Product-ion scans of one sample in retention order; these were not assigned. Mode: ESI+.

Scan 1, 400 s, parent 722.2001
mz_array <- c(205.0901, 279.1645, 444.4128, 579.5248, 580.5460, 581.5303, 581.5607, 607.5549, 607.5696, 705.4744)
intensity_array <- c(127, 218, 275, 443, 469, 999, 243, 132, 307, 220)

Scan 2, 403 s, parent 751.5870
mz_array <- c(361.2741, 362.2778, 364.2615, 365.2646, 387.2896, 388.2932, 390.2772, 391.2809, 610.5282, 733.5384)
intensity_array <- c(924, 999, 180, 134, 332, 441, 777, 701, 938, 146)

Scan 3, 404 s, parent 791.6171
mz_array <- c(605.5504, 606.5548, 651.5331)
intensity_array <- c(123, 999, 37)

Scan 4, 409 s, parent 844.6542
mz_array <- c(184.0719, 703.5689, 786.6019)
intensity_array <- c(131, 98, 999)

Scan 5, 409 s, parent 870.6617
mz_array <- c(184.0716, 787.5989, 812.6173, 870.6576)
intensity_array <- c(144, 42, 688, 999)

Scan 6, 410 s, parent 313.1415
mz_array <- c(65.0442, 91.0552, 97.1023, 149.0221, 205.0888, 239.0782, 296.1987, 313.1422)
intensity_array <- c(32, 628, 32, 999, 293, 41, 57, 415)

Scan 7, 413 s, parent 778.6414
mz_array <- c(184.0730, 362.2762, 364.2606, 388.2923, 389.2964, 413.3085, 414.3084, 415.3111, 637.5621, 720.5890)
intensity_array <- c(147, 48, 37, 37, 40, 70, 93, 74, 878, 999)

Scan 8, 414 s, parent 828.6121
mz_array <- c(184.0724, 315.2676, 603.5358, 604.5378, 628.5409, 629.5385, 643.5697, 687.5914, 770.5929, 828.6141)
intensity_array <- c(42, 21, 56, 224, 32, 42, 29, 314, 111, 999)

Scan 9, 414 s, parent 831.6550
mz_array <- c(184.0725, 185.0741, 603.5341, 744.5613, 746.6050, 748.6061, 774.6044, 813.6697)
intensity_array <- c(191, 34, 842, 999, 213, 69, 36, 47)

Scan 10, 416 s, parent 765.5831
mz_array <- c(361.2740, 362.2776, 378.2775, 379.2820, 387.2912, 388.2935, 404.2944, 579.5367, 580.5382, 624.5400)
intensity_array <- c(139, 136, 252, 199, 469, 598, 98, 103, 999, 500)

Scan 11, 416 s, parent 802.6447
mz_array <- c(184.0733, 185.0765, 387.2917, 390.2784, 413.3060, 416.2940, 536.3188, 603.5391, 661.5566, 744.5906)
intensity_array <- c(327, 52, 129, 264, 536, 65, 50, 93, 288, 999)

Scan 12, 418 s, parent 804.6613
mz_array <- c(184.0737, 746.6063, 804.6577)
intensity_array <- c(125, 999, 169)

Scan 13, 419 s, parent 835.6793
mz_array <- c(184.0736, 185.0745, 494.3065, 611.5372, 651.5344, 652.5414, 746.6064, 747.6043, 748.6207, 776.5292)
intensity_array <- c(999, 55, 214, 43, 142, 107, 51, 67, 217, 78)

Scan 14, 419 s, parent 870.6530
mz_array <- c(184.0741, 685.6059, 729.5858, 769.5565, 812.6144, 870.6489)
intensity_array <- c(84, 92, 44, 16, 491, 999)

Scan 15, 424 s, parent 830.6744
mz_array <- c(184.0731, 772.6235, 830.6725)
intensity_array <- c(114, 999, 186)

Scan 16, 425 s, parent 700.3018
mz_array <- c(184.0688, 264.2620, 311.2660, 538.5269, 551.5041, 559.5012, 596.5027, 665.5077, 682.5438, 682.5716)
intensity_array <- c(134, 270, 127, 167, 127, 128, 528, 139, 588, 999)

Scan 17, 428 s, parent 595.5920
mz_array <- c(59.0642, 88.1136, 264.2668, 281.2564, 317.1175, 537.5511, 577.5273, 577.5432, 578.5347, 595.5859)
intensity_array <- c(115, 65, 85, 49, 56, 68, 50, 49, 131, 999)

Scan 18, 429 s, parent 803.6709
mz_array <- c(184.0732, 385.2739, 386.2743, 413.2731, 418.3088, 579.5425, 662.5607, 785.6619, 788.6274, 803.6646)
intensity_array <- c(269, 21, 21, 11, 18, 38, 22, 13, 15, 999)

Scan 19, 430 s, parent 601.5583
mz_array <- c(123.1202, 415.2420, 416.2635, 462.4227, 500.4952, 509.4822, 528.4764, 555.4604, 584.4398, 584.5250)
intensity_array <- c(75, 41, 101, 214, 45, 61, 999, 48, 49, 49)

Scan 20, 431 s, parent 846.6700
mz_array <- c(184.0733, 788.6190, 846.6716)
intensity_array <- c(103, 999, 212)

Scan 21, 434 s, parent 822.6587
mz_array <- c(184.0731, 681.5816, 682.5913, 822.6484)
intensity_array <- c(122, 259, 9, 999)

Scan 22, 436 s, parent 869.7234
mz_array <- c(184.0730, 684.6031, 811.6719, 869.7231)
intensity_array <- c(140, 77, 999, 170)

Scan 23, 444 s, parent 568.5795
mz_array <- c(264.2681, 265.2705, 266.2749, 285.2415, 286.2471, 340.2921, 532.5363, 550.4940, 550.5466, 568.5721)
intensity_array <- c(199, 335, 139, 157, 119, 138, 133, 446, 999, 523)

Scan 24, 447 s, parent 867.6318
mz_array <- c(184.0724, 301.1405, 589.4781, 780.5891, 791.6573)
intensity_array <- c(78, 268, 999, 82, 56)

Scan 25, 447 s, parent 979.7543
mz_array <- c(413.2660, 589.4783, 979.7614)
intensity_array <- c(962, 999, 785)

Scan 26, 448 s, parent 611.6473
mz_array <- c(311.2581, 312.2617, 339.2898, 340.2932, 576.5070, 594.5165)
intensity_array <- c(321, 332, 321, 417, 999, 142)

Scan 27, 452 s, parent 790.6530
mz_array <- c(184.0725, 185.0758, 186.0764, 264.2685, 605.5507, 790.6477)
intensity_array <- c(143, 22, 14, 21, 426, 999)

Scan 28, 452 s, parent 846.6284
mz_array <- c(184.0729, 787.5525, 787.6607, 788.6713, 846.6345)
intensity_array <- c(176, 31, 52, 999, 478)

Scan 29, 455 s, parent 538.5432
mz_array <- c(256.2638, 274.2741, 309.2791)
intensity_array <- c(999, 76, 943)

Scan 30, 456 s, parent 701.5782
mz_array <- c(59.0631, 184.0698, 521.4979, 521.5220, 524.4594, 701.5800)
intensity_array <- c(128, 20, 17, 25, 68, 999)

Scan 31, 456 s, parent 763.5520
mz_array <- c(101.1075, 184.0735, 577.5098, 577.5349, 578.5260, 579.5594, 622.5558, 763.5561)
intensity_array <- c(123, 90, 48, 21, 588, 21, 53, 999)

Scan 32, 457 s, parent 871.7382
mz_array <- c(184.0732, 813.6857, 871.7394)
intensity_array <- c(155, 999, 165)

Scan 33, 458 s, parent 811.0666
mz_array <- c(184.0728, 626.5831, 627.5865, 628.5918, 631.6237, 648.6290, 649.6304, 751.5810, 752.5784, 787.6652)
intensity_array <- c(237, 114, 441, 310, 116, 122, 217, 799, 999, 202)

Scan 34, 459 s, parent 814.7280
mz_array <- c(124.9998, 184.0728, 185.0758, 796.6779, 812.0840)
intensity_array <- c(57, 999, 382, 192, 87)

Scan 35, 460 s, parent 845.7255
mz_array <- c(184.0729, 787.6708, 845.7144)
intensity_array <- c(159, 999, 293)

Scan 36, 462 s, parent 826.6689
mz_array <- c(184.0727, 683.5966, 684.6024, 685.6045, 826.6601)
intensity_array <- c(113, 21, 35, 289, 999)

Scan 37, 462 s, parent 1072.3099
mz_array <- c(355.0719, 371.1011, 429.0884, 445.1223, 503.1071, 663.4564, 664.4510, 665.4641, 1037.2732, 1072.3091)
intensity_array <- c(132, 118, 91, 89, 49, 44, 191, 188, 90, 999)

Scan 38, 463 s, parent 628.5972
mz_array <- c(262.2520, 265.2709, 350.3359, 593.3849, 593.5259, 593.5687, 593.8783, 610.5775, 611.4376, 611.5861)
intensity_array <- c(412, 283, 347, 451, 282, 544, 999, 286, 515, 343)

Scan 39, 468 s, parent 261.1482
mz_array <- c(98.9749, 99.9780, 140.0033, 141.0353, 159.0311, 159.9990, 160.0364, 183.1060, 201.0614, 219.1173)
intensity_array <- c(999, 363, 378, 169, 358, 90, 674, 144, 151, 105)

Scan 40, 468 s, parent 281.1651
mz_array <- c(121.0272, 122.0329, 123.0339, 149.0228, 150.0264, 151.0283, 205.0873, 206.0898, 207.0896, 281.1653)
intensity_array <- c(47, 32, 36, 592, 842, 999, 38, 66, 184, 270)

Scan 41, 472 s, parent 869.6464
mz_array <- c(184.0726, 301.1412, 591.4965, 631.6238, 684.5991, 793.6747)
intensity_array <- c(41, 558, 999, 34, 52, 88)

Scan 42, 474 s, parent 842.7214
mz_array <- c(59.0633, 184.0731, 264.2644, 604.6016, 657.5769, 766.6569, 783.5740, 784.6558, 832.6683, 842.7153)
intensity_array <- c(18, 83, 13, 21, 120, 73, 13, 22, 41, 999)

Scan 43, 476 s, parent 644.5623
mz_array <- c(227.1801, 269.2246, 293.2251, 311.2370, 329.2471, 385.2732, 387.2900, 609.5243, 627.5342, 644.5558)
intensity_array <- c(37, 34, 123, 260, 34, 253, 216, 289, 702, 999)

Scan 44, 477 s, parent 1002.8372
mz_array <- c(149.0226, 167.0330, 279.1599, 313.2739, 339.2889, 391.2853, 577.5180, 595.5338, 612.5527, 1002.8243)
intensity_array <- c(121, 37, 70, 158, 180, 999, 412, 81, 688, 264)

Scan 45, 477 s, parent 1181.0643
mz_array <- c(313.2737, 339.2888, 551.5048, 569.5191, 577.5189, 586.5455, 595.5308, 612.5547, 1181.0643)
intensity_array <- c(249, 158, 344, 44, 392, 263, 89, 999, 260)

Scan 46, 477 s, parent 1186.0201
mz_array <- c(591.4968, 617.5115, 1186.0247)
intensity_array <- c(363, 999, 404)

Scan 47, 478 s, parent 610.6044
mz_array <- c(59.0638, 311.2573, 313.2748, 339.2888, 543.5177, 575.5056, 577.5327, 593.5486, 593.5747, 610.6129)
intensity_array <- c(176, 328, 299, 454, 314, 189, 256, 369, 220, 999)

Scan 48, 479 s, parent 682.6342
mz_array <- c(88.1129, 383.2932, 497.2719, 552.3321, 553.3314, 608.3974, 609.3984, 647.5499, 665.4609, 682.6270)
intensity_array <- c(206, 83, 76, 66, 80, 52, 124, 50, 514, 999)

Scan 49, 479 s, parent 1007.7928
mz_array <- c(413.2666, 617.5120)
intensity_array <- c(672, 999)

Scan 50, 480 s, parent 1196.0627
mz_array <- c(574.5126, 574.5417, 575.5084, 601.5348, 617.5118, 627.5550, 643.5239, 644.5253, 644.5517, 1196.0668)
intensity_array <- c(46, 46, 272, 999, 188, 74, 691, 73, 39, 956)

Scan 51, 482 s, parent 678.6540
mz_array <- c(59.0631, 563.5008, 563.5297, 580.5378, 643.5601, 661.4476, 661.4807, 661.5560, 661.5854, 678.6481)
intensity_array <- c(193, 54, 72, 97, 95, 60, 61, 38, 41, 999)

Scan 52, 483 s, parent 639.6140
mz_array <- c(265.2526, 339.2885, 340.2923, 603.5361, 604.5372, 622.5485)
intensity_array <- c(33, 608, 626, 36, 999, 155)

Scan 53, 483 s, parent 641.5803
mz_array <- c(339.2897, 340.2929, 341.2964, 342.2987, 604.5396, 605.5447, 606.5463, 624.5566, 641.5820)
intensity_array <- c(151, 370, 429, 226, 75, 46, 999, 111, 508)

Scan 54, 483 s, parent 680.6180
mz_array <- c(59.0627, 439.2009, 495.2662, 551.3309, 607.3933, 663.4549, 680.6089)
intensity_array <- c(133, 34, 201, 197, 307, 999, 739)

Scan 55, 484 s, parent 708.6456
mz_array <- c(88.0770, 88.1128, 593.5142, 593.5446, 593.6059, 643.5322, 660.4994, 690.6511, 708.6485)
intensity_array <- c(35, 562, 52, 22, 35, 45, 23, 47, 999)

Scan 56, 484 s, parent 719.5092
mz_array <- c(321.2106, 377.2359, 577.5158, 578.5244, 602.5753, 604.5410, 628.5976, 659.4910)
intensity_array <- c(860, 74, 38, 311, 33, 170, 63, 999)

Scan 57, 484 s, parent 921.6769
mz_array <- c(301.1413, 643.5287, 839.6891, 921.6845)
intensity_array <- c(130, 999, 41, 260)

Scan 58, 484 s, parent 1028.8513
mz_array <- c(149.0231, 261.1512, 279.1570, 339.2906, 391.2836, 603.5361, 604.5396, 621.5442, 638.5713, 1028.8563)
intensity_array <- c(102, 37, 65, 375, 806, 923, 38, 100, 999, 282)

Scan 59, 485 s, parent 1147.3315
mz_array <- c(355.0769, 371.1057, 445.1206, 835.6523, 836.6851, 837.1846, 837.6809, 1112.2645, 1112.3119, 1147.3351)
intensity_array <- c(65, 59, 35, 31, 106, 81, 999, 47, 38, 670)

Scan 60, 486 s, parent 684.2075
mz_array <- c(207.0307, 221.0854, 266.9990, 281.0530, 295.1024, 341.0196, 355.0733, 400.9871, 429.0903, 684.2038)
intensity_array <- c(23, 45, 22, 33, 14, 150, 106, 25, 196, 999)

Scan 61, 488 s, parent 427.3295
mz_array <- c(105.0321, 162.9445, 185.1164, 222.0236, 264.2650, 264.2835, 265.2703, 418.3248, 418.8281, 427.3282)
intensity_array <- c(27, 117, 69, 37, 94, 25, 27, 194, 145, 999)

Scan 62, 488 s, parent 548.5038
mz_array <- c(107.0479, 149.0592, 163.1125, 167.0684, 419.3544, 475.4184, 531.3689, 531.4719, 548.5045)
intensity_array <- c(145, 337, 65, 198, 786, 999, 46, 109, 916)

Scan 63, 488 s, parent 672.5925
mz_array <- c(295.2407, 313.2543, 387.2919, 389.3058, 637.5611, 654.6166, 655.5679, 672.5935)
intensity_array <- c(55, 136, 357, 44, 313, 113, 999, 588)

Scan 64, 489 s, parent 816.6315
mz_array <- c(124.9997, 184.0727, 185.0757, 798.6951, 814.0953)
intensity_array <- c(48, 999, 349, 181, 84)

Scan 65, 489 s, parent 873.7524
mz_array <- c(184.0724, 815.7014, 873.7516)
intensity_array <- c(137, 999, 248)

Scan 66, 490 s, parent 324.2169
mz_array <- c(149.0227, 205.0838, 223.1042, 241.1478, 279.0931, 279.1612, 282.1873, 289.1654, 307.1659, 324.2137)
intensity_array <- c(333, 173, 53, 46, 44, 358, 38, 87, 36, 999)

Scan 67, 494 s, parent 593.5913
mz_array <- c(59.0625, 281.2999, 309.3266, 310.3107, 327.3347, 339.2874, 575.5408, 576.5516, 576.5892, 593.5928)
intensity_array <- c(9, 10, 112, 265, 104, 84, 140, 14, 24, 999)

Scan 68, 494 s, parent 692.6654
mz_array <- c(59.0625, 301.1414, 302.1451, 413.2658, 414.2675, 577.5186, 657.5814, 675.4954, 675.5878, 692.6581)
intensity_array <- c(51, 132, 77, 249, 427, 645, 57, 35, 73, 999)

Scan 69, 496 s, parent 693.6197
mz_array <- c(59.0636, 302.1513, 413.2672, 414.2719, 415.2766, 418.3424, 578.5247, 579.5319, 658.5851, 676.5972)
intensity_array <- c(106, 96, 181, 350, 316, 70, 999, 176, 118, 216)

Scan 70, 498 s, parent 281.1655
mz_array <- c(121.0286, 122.0316, 123.0339, 149.0233, 150.0262, 151.0281, 205.0830, 206.0891, 207.0910, 281.1659)
intensity_array <- c(32, 37, 31, 525, 775, 999, 49, 78, 166, 219)

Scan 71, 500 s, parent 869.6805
mz_array <- c(184.0749, 301.1417, 591.4901, 602.6297, 614.6255, 632.6194, 632.6419, 684.6004, 794.6810, 869.6792)
intensity_array <- c(21, 25, 30, 21, 21, 25, 27, 121, 63, 999)

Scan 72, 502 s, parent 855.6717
mz_array <- c(184.0725, 301.1420, 577.5168, 656.5618, 712.6332, 713.6382, 714.6445, 837.6988, 837.7287, 855.6812)
intensity_array <- c(31, 274, 255, 14, 12, 14, 66, 15, 23, 999)

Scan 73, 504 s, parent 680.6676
mz_array <- c(59.0630, 381.2999, 439.2064, 495.2639, 551.3249, 565.5275, 604.5995, 607.3885, 663.4520, 680.6642)
intensity_array <- c(156, 18, 17, 76, 109, 16, 50, 137, 421, 999)

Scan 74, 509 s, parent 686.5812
mz_array <- c(149.0227, 167.0329, 205.0881, 279.1585, 391.2844, 408.3084, 604.5373, 686.5870)
intensity_array <- c(329, 59, 86, 332, 999, 44, 79, 992)

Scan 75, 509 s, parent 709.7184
mz_array <- c(59.0631, 88.1132, 264.2679, 551.4979, 590.5553, 604.6041, 622.6197, 692.4757, 692.5116, 709.7108)
intensity_array <- c(23, 138, 22, 25, 24, 73, 53, 31, 26, 999)

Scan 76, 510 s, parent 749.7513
mz_array <- c(88.1109, 102.1286, 364.2578, 387.2818, 390.2846, 612.6161, 630.6334, 630.6622, 648.6082, 749.7484)
intensity_array <- c(39, 308, 25, 22, 22, 29, 98, 36, 30, 999)

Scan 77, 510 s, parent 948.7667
mz_array <- c(670.6091, 948.7772)
intensity_array <- c(999, 391)

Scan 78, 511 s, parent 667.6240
mz_array <- c(339.2878, 340.2953, 341.3112, 342.3107, 366.3080, 367.3222, 368.3257, 552.5063, 632.5685, 650.5786)
intensity_array <- c(117, 118, 47, 43, 42, 122, 144, 649, 999, 58)

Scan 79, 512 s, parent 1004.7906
mz_array <- c(339.2874, 551.5040, 577.5202, 969.7574, 987.7571, 1004.7892)
intensity_array <- c(31, 254, 999, 93, 94, 528)

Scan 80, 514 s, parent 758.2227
mz_array <- c(147.0651, 207.0309, 221.0845, 281.0515, 341.0191, 355.0710, 415.0371, 429.0876, 503.1084, 758.2238)
intensity_array <- c(16, 14, 33, 152, 72, 50, 49, 88, 119, 999)

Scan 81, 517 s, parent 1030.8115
mz_array <- c(339.2904, 577.5199, 603.5353, 995.7741, 1013.7858, 1030.7965)
intensity_array <- c(98, 999, 141, 76, 90, 612)

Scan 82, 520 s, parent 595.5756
mz_array <- c(268.3060, 269.3014, 313.2760, 317.1131, 339.2917, 577.5336, 577.5625, 577.6153, 578.5577, 578.5914)
intensity_array <- c(84, 84, 80, 440, 502, 190, 999, 210, 116, 251)

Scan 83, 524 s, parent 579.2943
mz_array <- c(301.1417, 579.2921)
intensity_array <- c(999, 177)

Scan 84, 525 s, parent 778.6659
mz_array <- c(221.0477, 387.2876, 461.2872, 473.3312, 593.5457, 713.5815, 725.6156, 743.6237, 760.7575, 761.6381)
intensity_array <- c(198, 56, 54, 248, 44, 43, 108, 999, 42, 116)

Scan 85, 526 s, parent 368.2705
mz_array <- c(88.1124, 89.1161, 90.1184, 199.9644, 323.3128, 351.2384, 368.2654)
intensity_array <- c(999, 446, 65, 34, 72, 52, 843)

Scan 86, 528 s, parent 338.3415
mz_array <- c(59.0626, 60.0651, 60.0829, 149.0227, 256.2595, 279.1516, 296.1937, 321.3061, 321.3193, 338.3420)
intensity_array <- c(668, 118, 119, 91, 26, 31, 48, 26, 82, 999)

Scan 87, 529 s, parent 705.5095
mz_array <- c(184.0730, 321.2087, 327.0755, 453.2182, 579.3583, 645.5108, 647.5625, 687.6609, 688.6050, 705.5020)
intensity_array <- c(11, 8, 20, 36, 110, 6, 8, 6, 7, 999)

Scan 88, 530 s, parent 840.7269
mz_array <- c(655.5612, 660.6609, 763.5104, 822.7223, 840.7339)
intensity_array <- c(999, 76, 49, 148, 320)

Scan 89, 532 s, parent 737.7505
mz_array <- c(88.1130, 264.2703, 614.6304, 632.6354, 650.6439, 702.5724, 720.5253, 737.7518)
intensity_array <- c(306, 39, 14, 227, 104, 12, 33, 999)

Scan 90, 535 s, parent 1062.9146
mz_array <- c(413.2664, 672.6242)
intensity_array <- c(84, 999)

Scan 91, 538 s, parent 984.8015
mz_array <- c(310.3109, 408.2873, 577.5187, 605.5483, 984.8001)
intensity_array <- c(13, 11, 345, 138, 999)

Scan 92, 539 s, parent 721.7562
mz_array <- c(59.0623, 88.1119, 339.2862, 397.2743, 421.3599, 580.5355, 606.5543, 686.6240, 704.6258, 721.7563)
intensity_array <- c(57, 286, 64, 430, 66, 147, 156, 231, 92, 999)

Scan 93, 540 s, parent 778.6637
mz_array <- c(221.0476, 387.2829, 461.3000, 473.3321, 710.3901, 713.5666, 725.6393, 743.6174, 761.6277, 778.6560)
intensity_array <- c(99, 27, 46, 180, 34, 31, 26, 594, 63, 999)

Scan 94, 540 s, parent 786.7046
mz_array <- c(88.1132, 184.0725, 208.0003, 310.2978, 579.5364, 601.5149, 601.5589, 699.4861, 699.5876, 786.7015)
intensity_array <- c(107, 267, 41, 12, 32, 56, 12, 18, 12, 999)

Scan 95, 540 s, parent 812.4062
mz_array <- c(207.9984, 341.3054, 521.4604, 549.4832, 605.5608, 627.5332, 632.6406, 710.3958, 794.6767, 812.4122)
intensity_array <- c(114, 59, 104, 71, 60, 681, 101, 237, 106, 999)

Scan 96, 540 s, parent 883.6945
mz_array <- c(197.0800, 235.0951, 551.5101, 552.5041, 592.5001, 729.5583, 793.6180, 851.6552, 865.7279, 883.6879)
intensity_array <- c(27, 24, 21, 28, 21, 53, 263, 18, 23, 999)

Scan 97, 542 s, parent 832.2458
mz_array <- c(221.0830, 281.0506, 341.0159, 355.0696, 415.0399, 429.0885, 503.1052, 577.1289, 815.2148, 832.2437)
intensity_array <- c(38, 64, 24, 210, 22, 39, 34, 19, 15, 999)

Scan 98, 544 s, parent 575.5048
mz_array <- c(149.0227, 150.0255, 205.0855, 206.0896, 265.2534, 279.1590, 280.1625, 296.1871, 297.1912, 575.5034)
intensity_array <- c(218, 80, 143, 79, 11, 282, 270, 9, 15, 999)

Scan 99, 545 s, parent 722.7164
mz_array <- c(59.0623, 423.3454, 449.3638, 577.5118, 607.5655, 646.6448, 687.6700, 704.6962, 705.4940, 722.7101)
intensity_array <- c(69, 48, 23, 21, 72, 26, 20, 31, 50, 999)

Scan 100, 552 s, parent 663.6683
mz_array <- c(383.1397, 407.3687, 439.2044, 495.2676, 526.9077, 551.3298, 607.3907, 608.4108, 640.6321, 645.6495)
intensity_array <- c(101, 167, 261, 933, 32, 786, 999, 48, 38, 89)

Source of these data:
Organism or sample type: Mus musculus
Study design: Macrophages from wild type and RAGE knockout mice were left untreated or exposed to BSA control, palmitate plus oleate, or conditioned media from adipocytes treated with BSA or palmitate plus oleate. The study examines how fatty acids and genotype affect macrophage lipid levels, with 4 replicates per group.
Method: QTOF positive mode
Treatment: palmitate + oleate
Genotype: RAGE knockout
Material: macrophages
Project: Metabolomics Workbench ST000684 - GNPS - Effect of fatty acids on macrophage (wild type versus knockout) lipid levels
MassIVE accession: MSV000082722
